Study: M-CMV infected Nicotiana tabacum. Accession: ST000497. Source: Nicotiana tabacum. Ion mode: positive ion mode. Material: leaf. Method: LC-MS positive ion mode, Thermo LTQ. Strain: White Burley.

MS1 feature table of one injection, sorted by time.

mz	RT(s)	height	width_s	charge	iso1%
420.8	37	6.7e4	2	-	-
490.9	37	4.9e4	2	-	-
588.8	37	4.5e4	5	-	-
658.8	37	4.2e4	3	-	-
672.9	37	4.2e4	7	-	-
323.0	37	4.1e4	3	-	-
824.3	37	3.9e4	2	-	-
740.6	37	3.7e4	3	-	-
756.7	37	3.2e4	5	1	67
702.9	37	3.1e4	7	-	-
506.7	37	3.0e4	3	-	-
793.9	37	2.5e4	3	-	-
422.9	37	2.5e4	3	-	-
458.2	37	2.4e4	4	-	-
930.3	37	1.9e4	3	-	-
827.3	37	1.7e4	4	-	-
642.7	37	1.7e4	4	-	-
632.7	38	7.2e4	2	1	24
464.9	38	7.2e4	2	-	-
381.0	38	7.1e4	2	-	-
297.0	38	7.1e4	1	-	-
208.2	38	6.0e4	2	-	-
880.6	38	5.6e4	2	1	31
718.6	38	5.5e4	2	-	-
800.6	38	4.9e4	2	1	48
630.7	38	4.8e4	1	-	-
795.8	38	3.9e4	1	-	-
550.7	38	3.7e4	2	-	-
378.8	38	3.2e4	4	-	-
634.8	38	3.1e4	5	-	-
798.6	38	2.9e4	5	1	69
295.0	38	2.8e4	2	-	-
714.7	38	2.7e4	3	-	-
882.5	38	2.7e4	8	-	-
964.5	38	2.6e4	3	-	-
383.0	38	2.6e4	2	-	-
696.6	38	2.4e4	4	-	-
966.1	38	2.3e4	4	-	-
802.7	38	2.0e4	5	-	-
924.4	38	1.9e4	4	-	-
866.5	38	1.8e4	2	-	-
842.8	38	1.7e4	8	-	-
952.8	38	1.7e4	3	-	-
594.0	38	1.5e4	2	-	-
717.7	38	1.5e4	4	-	-
274.9	38	7.1e4	2	-	-
191.0	38	6.8e4	2	-	-
358.9	38	6.8e4	1	-	-
796.7	38	5.9e4	3	-	-
610.7	38	5.4e4	2	-	-
448.9	38	5.2e4	1	-	-
880.3	38	4.9e4	4	-	-
694.5	38	4.6e4	2	1	40
669.9	38	4.4e4	3	-	-
878.4	38	4.2e4	2	-	-
259.0	38	3.4e4	3	-	-
754.8	38	3.3e4	3	1	51
528.8	38	3.3e4	3	-	-
752.9	38	3.2e4	2	-	-
684.6	38	3.0e4	2	-	-
612.7	38	2.8e4	4	-	-
778.5	38	2.7e4	2	-	-
874.5	38	2.7e4	2	-	-
868.4	38	2.6e4	3	-	-
594.7	38	2.6e4	3	-	-
762.6	38	2.4e4	2	-	-
704.7	38	2.4e4	8	1	50
709.0	38	2.4e4	4	-	-
548.0	38	2.2e4	2	-	-
790.5	38	2.2e4	5	-	-
955.5	38	2.1e4	4	1	81
864.6	38	2.1e4	3	-	-
836.8	38	2.0e4	3	-	-
678.9	38	1.9e4	4	-	-
989.6	38	1.9e4	3	-	-
360.9	38	1.8e4	2	-	-
746.9	38	1.8e4	4	-	-
916.0	38	1.8e4	3	-	-
833.7	38	1.7e4	5	-	-
86.9	38	1.6e4	4	-	-
747.8	38	1.6e4	4	-	-
667.5	38	1.5e4	2	-	-
958.5	38	1.5e4	3	-	-
970.0	38	1.4e4	3	-	-
911.7	38	1.4e4	4	-	-
578.7	38	1.4e4	2	-	-
899.5	38	1.4e4	3	1	81
992.5	38	1.4e4	4	-	-
829.4	38	1.3e4	2	-	-
524.8	38	7.1e4	3	1	21
189.1	38	5.6e4	1	-	-
700.6	38	5.3e4	1	1	38
325.3	38	5.1e4	2	-	-
786.4	38	5.0e4	2	1	46
177.2	38	4.5e4	1	-	-
600.8	38	4.2e4	2	-	-
852.3	38	4.1e4	2	1	43
788.7	38	3.6e4	1	1	57
742.9	38	3.4e4	2	-	-
536.8	38	3.3e4	3	1	40
273.0	38	3.2e4	3	-	-
981.4	38	3.2e4	3	1	79
682.7	38	3.1e4	2	-	-
614.8	38	3.0e4	3	-	-
862.7	38	3.0e4	4	-	-
514.9	38	3.0e4	1	-	-
772.7	38	2.7e4	2	-	-
510.7	38	2.7e4	4	-	-
680.7	38	2.7e4	3	-	-
596.8	38	2.7e4	2	-	-
872.5	38	2.6e4	2	1	70
575.8	38	2.6e4	1	-	-
861.6	38	2.6e4	1	-	-
602.8	38	2.5e4	2	-	-
749.7	38	2.4e4	2	-	-
935.4	38	2.3e4	1	-	-
590.9	38	2.3e4	6	-	-
834.8	38	2.2e4	1	-	-
500.8	38	2.2e4	3	-	-
660.6	38	2.1e4	1	-	-
984.4	38	2.1e4	1	1	90
433.0	38	2.1e4	1	-	-
830.6	38	2.1e4	1	-	-
973.6	38	2.0e4	2	-	-
689.8	38	2.0e4	2	-	-
986.7	38	2.0e4	1	-	-
706.8	38	2.0e4	3	-	-
821.7	38	1.9e4	3	1	83
995.6	38	1.9e4	3	-	-
266.1	38	1.9e4	5	-	-
512.7	38	1.9e4	2	-	-
946.5	38	1.8e4	3	-	-
954.7	38	1.8e4	3	-	-
948.7	38	1.8e4	3	-	-
435.0	38	1.8e4	1	-	-
895.8	38	1.7e4	2	1	67
876.5	38	1.7e4	3	-	-
997.4	38	1.6e4	2	1	57
380.4	38	1.6e4	2	-	-
944.7	38	1.6e4	3	-	-
991.9	38	1.5e4	3	-	-
931.3	38	1.5e4	3	-	-
676.9	38	1.5e4	2	-	-
972.5	38	1.3e4	1	-	-
263.1	39	6.5e4	1	-	-
143.9	39	5.5e4	1	-	-
173.1	39	5.1e4	1	-	-
260.9	39	3.7e4	3	-	-
223.1	39	3.6e4	5	-	-
342.4	39	3.1e4	1	-	-
731.6	39	2.4e4	2	-	-
589.7	39	2.0e4	3	-	-
371.0	39	1.8e4	1	-	-
726.5	39	1.7e4	3	-	-
759.7	39	1.5e4	3	-	-
592.7	39	1.5e4	3	-	-
304.3	39	6.8e4	1	-	-
245.2	39	5.2e4	2	-	-
330.1	39	3.1e4	1	-	-
184.2	40	5.1e4	2	-	-
267.0	40	1.4e4	2	-	-
130.1	40	3.1e4	2	-	-
306.3	40	5.5e4	2	-	-
338.5	40	4.5e4	3	-	-
305.3	40	1.7e4	4	-	-
249.2	40	1.7e4	5	-	-
391.6	40	1.5e4	2	-	-
290.0	41	3.6e4	2	-	-
86.1	41	2.3e4	2	-	-
355.2	41	2.3e4	4	-	-
251.1	41	2.1e4	2	-	-
313.5	41	1.8e4	2	-	-
250.2	41	1.4e4	2	-	-
327.9	41	6.6e4	2	1	12
201.2	41	6.5e4	4	-	-
349.4	41	6.5e4	4	-	-
220.1	41	5.6e4	2	-	-
300.0	41	5.5e4	2	-	-
152.1	41	5.3e4	4	-	-
334.0	41	5.1e4	2	-	-
89.0	41	2.2e4	10	-	-
221.1	41	2.1e4	4	-	-
248.2	41	1.3e4	3	-	-
265.1	42	6.8e4	2	-	-
367.2	42	5.4e4	2	-	-
212.2	42	2.8e4	3	-	-
241.0	42	2.5e4	2	-	-
141.1	42	2.5e4	2	-	-
246.3	42	2.2e4	2	-	-
214.1	42	1.7e4	4	-	-
166.1	42	5.9e4	2	-	-
127.1	42	5.5e4	4	-	-
85.0	42	5.0e4	3	-	-
213.0	42	4.8e4	3	-	-
331.4	42	4.2e4	3	-	-
97.0	42	4.2e4	3	-	-
343.0	42	3.7e4	3	1	26
114.0	42	3.0e4	2	-	-
296.1	42	2.3e4	2	-	-
258.1	42	1.6e4	3	-	-
228.1	42	4.9e4	4	1	13
153.2	42	4.7e4	3	-	-
159.1	42	2.5e4	4	-	-
123.1	42	2.3e4	5	-	-
361.1	42	1.7e4	4	-	-
383.4	42	1.4e4	3	1	39
298.1	43	3.5e4	2	-	-
342.1	43	3.1e4	2	-	-
256.2	43	1.9e4	5	-	-
297.2	43	1.6e4	2	-	-
299.2	43	1.3e4	4	-	-
390.1	43	1.3e4	4	-	-
100.0	43	6.0e4	2	-	-
222.1	43	2.7e4	5	-	-
129.1	44	5.1e4	2	-	-
310.2	44	4.3e4	2	1	29
246.3	44	3.6e4	2	-	-
247.2	44	1.4e4	2	-	-
111.0	44	4.2e4	3	-	-
110.1	44	3.4e4	3	-	-
161.1	44	3.4e4	4	-	-
295.3	44	3.3e4	2	-	-
372.2	44	1.6e4	5	-	-
373.4	44	6.9e4	2	-	-
125.0	44	2.9e4	4	-	-
252.1	44	2.3e4	2	-	-
150.1	45	5.1e4	2	-	-
278.2	45	2.4e4	3	-	-
113.1	45	2.1e4	24	-	-
532.2	45	1.6e4	2	-	-
234.2	45	3.9e4	2	-	-
269.1	45	3.8e4	3	-	-
849.7	45	3.7e4	3	-	-
385.0	45	2.4e4	3	1	24
416.3	45	2.3e4	3	-	-
394.0	45	1.7e4	3	-	-
790.0	45	1.5e4	3	1	26
850.1	45	4.8e4	2	1	33
370.3	45	4.7e4	2	1	24
251.2	45	1.8e4	4	-	-
340.1	45	1.8e4	3	-	-
235.2	45	1.7e4	4	-	-
370.1	46	3.4e4	2	1	33
307.3	46	1.6e4	2	-	-
369.4	46	1.5e4	2	-	-
525.9	46	2.2e4	2	1	29
688.1	46	2.0e4	3	1	27
215.1	48	2.3e4	3	-	-
522.1	48	2.2e4	4	-	-
400.9	48	1.7e4	3	-	-
268.3	48	1.5e4	6	-	-
309.9	48	1.5e4	2	-	-
401.8	48	4.6e4	3	-	-
240.1	48	2.5e4	2	-	-
104.0	49	6.6e4	3	-	-
224.3	49	3.4e4	5	-	-
248.0	49	2.0e4	2	-	-
192.4	49	1.8e4	2	-	-
817.1	49	4.6e4	2	-	-
474.9	49	3.4e4	4	1	19
931.9	49	2.7e4	2	1	32
474.1	49	1.6e4	4	-	-
244.2	49	1.5e4	2	-	-
342.9	49	7.2e4	2	1	20
325.2	49	5.5e4	2	1	19
684.9	49	4.4e4	2	-	-
738.0	49	3.0e4	2	1	40
365.2	49	2.1e4	3	1	37
988.2	49	1.5e4	2	1	69
701.1	50	5.4e4	2	-	-
91.9	50	1.8e4	25	-	-
684.1	50	1.7e4	2	-	-
269.1	50	1.7e4	4	-	-
441.9	50	1.4e4	2	-	-
278.5	51	5.7e4	4	-	-
590.0	51	2.3e4	2	-	-
143.1	51	2.0e4	27	-	-
182.1	51	5.1e4	4	-	-
151.2	51	5.1e4	4	-	-
206.2	51	4.1e4	6	-	-
138.0	51	3.8e4	2	-	-
264.3	51	3.8e4	2	-	-
190.1	51	2.5e4	2	-	-
265.2	51	1.4e4	4	-	-
530.0	51	1.3e4	2	-	-
133.0	52	6.5e4	7	-	-
162.1	52	4.4e4	3	-	-
267.1	52	4.5e4	3	-	-
241.5	52	2.9e4	3	-	-
177.1	52	2.7e4	2	-	-
173.1	52	2.6e4	6	-	-
445.0	52	1.9e4	2	-	-
441.0	52	1.9e4	6	-	-
584.1	52	1.9e4	2	1	18
236.0	52	1.7e4	3	-	-
380.0	52	1.5e4	5	-	-
436.8	53	3.2e4	3	1	19
249.1	53	1.6e4	5	-	-
166.9	53	6.1e4	3	-	-
256.2	53	4.3e4	2	-	-
285.3	53	1.8e4	4	-	-
472.2	53	1.5e4	2	-	-
157.0	53	7.0e4	5	-	-
472.9	53	3.4e4	3	1	28
203.1	53	2.2e4	2	-	-
245.2	53	1.9e4	2	-	-
457.0	53	1.5e4	4	-	-
320.0	53	1.3e4	4	-	-
340.1	54	6.1e4	4	-	-
472.6	54	2.5e4	4	1	39
247.3	54	1.8e4	3	-	-
134.3	54	3.8e4	4	-	-
368.9	54	1.9e4	2	1	32
610.2	54	1.5e4	2	1	35
271.1	55	4.2e4	2	-	-
209.0	55	4.0e4	2	-	-
246.2	55	3.0e4	2	-	-
495.9	55	1.5e4	2	-	-
269.4	55	3.1e4	2	-	-
413.9	55	1.9e4	2	-	-
132.1	55	5.3e4	2	-	-
284.1	55	2.3e4	3	-	-
329.3	55	1.5e4	3	-	-
684.2	55	1.5e4	2	1	33
522.0	55	1.4e4	2	1	29
217.1	56	3.1e4	3	-	-
293.2	56	1.3e4	9	-	-
212.0	56	3.1e4	2	-	-
341.2	56	3.1e4	2	1	26
303.2	56	1.9e4	2	-	-
218.1	56	1.7e4	3	-	-
162.2	57	2.4e4	3	-	-
266.0	57	1.6e4	4	-	-
487.2	57	3.4e4	1	1	26
395.3	57	1.6e4	2	-	-
235.1	58	3.6e4	2	-	-
396.1	58	2.8e4	2	1	21
191.0	58	2.7e4	2	-	-
234.1	58	2.2e4	6	-	-
251.9	58	1.7e4	6	-	-
400.2	58	1.5e4	2	-	-
178.0	58	1.3e4	17	-	-
300.1	58	6.2e4	3	1	16
220.1	58	5.9e4	2	1	24
196.0	58	2.0e4	16	-	-
95.9	59	2.2e4	2	-	-
233.2	59	2.1e4	1	-	-
208.2	59	1.9e4	8	-	-
253.1	59	1.5e4	3	-	-
174.1	59	5.8e4	3	-	-
219.2	59	5.4e4	3	-	-
117.0	59	1.9e4	10	-	-
278.3	60	1.9e4	6	-	-
186.1	60	5.0e4	4	-	-
346.1	60	4.2e4	2	1	16
217.2	60	2.7e4	3	-	-
139.0	60	2.3e4	6	-	-
86.0	61	4.7e4	2	-	-
295.7	61	1.7e4	6	-	-
91.0	61	7.0e4	13	-	-
101.0	61	3.9e4	30	-	-
286.3	61	1.6e4	6	-	-
298.1	61	1.3e4	2	-	-
189.1	62	2.0e4	3	-	-
204.1	63	4.9e4	5	-	-
192.1	63	3.3e4	2	-	-
194.1	63	1.8e4	3	-	-
238.1	63	5.2e4	2	1	17
251.1	63	1.5e4	6	-	-
250.1	63	1.4e4	2	-	-
128.2	64	1.8e4	2	-	-
243.0	65	3.4e4	2	-	-
338.1	65	2.9e4	2	-	-
447.8	65	2.2e4	3	-	-
317.8	65	4.2e4	2	-	-
297.0	65	3.7e4	2	-	-
316.1	65	1.4e4	4	-	-
221.9	65	4.6e4	2	-	-
427.0	65	3.1e4	4	1	33
231.9	65	2.3e4	2	-	-
515.4	66	7.1e4	2	1	32
130.1	66	6.4e4	2	-	-
99.0	66	4.2e4	2	-	-
284.1	66	1.6e4	4	-	-
160.1	66	1.5e4	2	-	-
414.9	67	4.1e4	2	1	39
142.2	67	3.3e4	2	-	-
391.2	67	2.5e4	22	-	-
513.1	67	1.8e4	2	1	17
392.2	67	1.7e4	2	-	-
107.0	67	3.5e4	2	-	-
402.8	67	3.3e4	2	1	25
511.1	67	3.3e4	2	-	-
510.1	67	3.0e4	2	-	-
662.9	67	2.7e4	2	-	-
175.1	67	2.7e4	2	-	-
657.1	67	2.5e4	2	1	31
607.9	67	2.1e4	2	-	-
759.2	67	1.3e4	2	-	-
226.0	68	6.2e4	2	-	-
